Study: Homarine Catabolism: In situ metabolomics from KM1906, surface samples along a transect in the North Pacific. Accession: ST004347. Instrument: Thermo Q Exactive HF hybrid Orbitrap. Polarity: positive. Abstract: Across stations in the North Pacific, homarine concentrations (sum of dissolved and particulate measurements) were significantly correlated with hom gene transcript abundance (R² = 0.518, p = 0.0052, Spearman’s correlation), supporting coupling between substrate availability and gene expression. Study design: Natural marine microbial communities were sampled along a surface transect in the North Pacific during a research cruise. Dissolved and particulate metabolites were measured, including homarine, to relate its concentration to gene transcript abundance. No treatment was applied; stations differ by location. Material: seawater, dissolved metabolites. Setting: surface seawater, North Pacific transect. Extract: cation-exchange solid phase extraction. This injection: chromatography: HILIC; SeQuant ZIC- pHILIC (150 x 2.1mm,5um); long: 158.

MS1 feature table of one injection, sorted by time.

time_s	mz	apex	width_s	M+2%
237	187.127	2.2e4	33	-
237	160.023	1.8e4	5	-
237	153.091	1.8e4	33	-
237	268.155	1.7e4	19	-
238	199.054	1.8e4	24	-
238	178.986	1.7e4	42	-
239	222.113	1.7e4	39	-
239	65.027	1.5e4	16	-
240	122.060	2.2e4	23	-
240	261.144	1.8e4	11	-
240	264.160	1.8e4	44	-
240	125.082	1.8e4	42	-
240	366.373	1.6e4	9	-
240	186.953	1.5e4	8	-
241	140.046	3.0e4	18	-
241	180.102	1.6e4	15	-
242	126.055	2.5e4	16	-
242	460.270	1.6e4	7	-
243	166.050	5.9e4	48	-
243	84.058	2.8e4	35	-
243	422.870	1.8e4	27	-
243	89.060	1.6e4	25	-
244	126.046	2.0e4	30	-
244	165.066	6.9e4	35	-
244	226.054	2.3e4	57	-
244	251.985	1.9e4	76	-
244	533.281	1.5e4	10	-
245	126.055	2.5e4	17	-
245	227.596	2.0e4	7	-
245	482.406	1.9e4	6	-
245	113.035	1.6e4	25	-
245	237.066	1.6e4	21	-
245	262.238	1.6e4	28	-
245	297.042	1.5e4	8	-
246	119.061	2.8e4	41	-
246	475.298	2.3e4	61	-
246	166.080	1.9e4	25	-
246	288.254	1.8e4	6	-
246	278.212	1.6e4	21	-
247	342.108	5.5e4	77	-
247	115.087	4.8e4	30	-
247	338.057	2.6e4	19	-
247	100.040	1.8e4	35	-
247	198.149	1.7e4	69	-
248	391.961	1.8e4	20	-
249	211.200	1.6e4	24	-
249	267.077	1.6e4	10	-
250	79.042	1.7e4	29	-
250	188.027	1.6e4	22	-
251	112.051	3.9e4	34	-
251	167.107	1.9e4	20	-
251	105.034	1.7e4	6	-
252	381.384	1.6e4	74	-
253	240.919	2.0e4	38	-
253	133.064	1.6e4	19	-
254	151.112	1.9e4	11	-
254	380.338	1.5e4	4	-
255	84.058	3.1e4	11	-
256	117.139	2.6e4	11	-
256	359.205	1.6e4	47	-
256	91.051	1.6e4	17	-
257	125.037	3.3e4	36	-
257	226.211	2.0e4	32	-
258	148.039	2.3e4	62	-
258	136.051	2.0e4	27	-
258	278.212	1.6e4	7	-
259	143.054	6.9e4	21	-
259	214.062	3.3e4	8	-
259	276.158	1.7e4	7	-
260	384.157	2.5e4	26	-
262	227.201	1.7e4	15	-
263	189.149	1.7e4	12	-
263	359.054	1.7e4	7	-
264	169.123	2.1e4	52	-
264	246.243	1.8e4	32	-
264	340.349	1.8e4	30	-
265	482.406	1.7e4	13	-
266	90.111	1.7e4	11	-
267	107.061	4.1e4	18	-
267	200.071	2.8e4	37	-
267	382.130	2.3e4	16	-
267	97.065	1.8e4	7	-
267	240.232	1.7e4	6	-
267	181.122	1.6e4	5	-
268	106.066	2.0e4	9	-
268	140.959	2.0e4	6	-
268	337.330	1.7e4	9	-
269	84.081	2.2e4	20	-
269	334.945	2.0e4	19	-
269	128.071	1.7e4	21	-
270	112.040	1.8e4	40	-
270	405.135	4.9e4	31	-
270	91.051	1.7e4	13	-
271	392.288	3.7e4	15	-
271	125.082	1.8e4	25	-
271	65.027	1.6e4	8	-
271	148.035	1.6e4	11	-
271	151.112	1.6e4	7	-
272	196.091	2.8e4	39	-
272	150.066	2.1e4	20	-
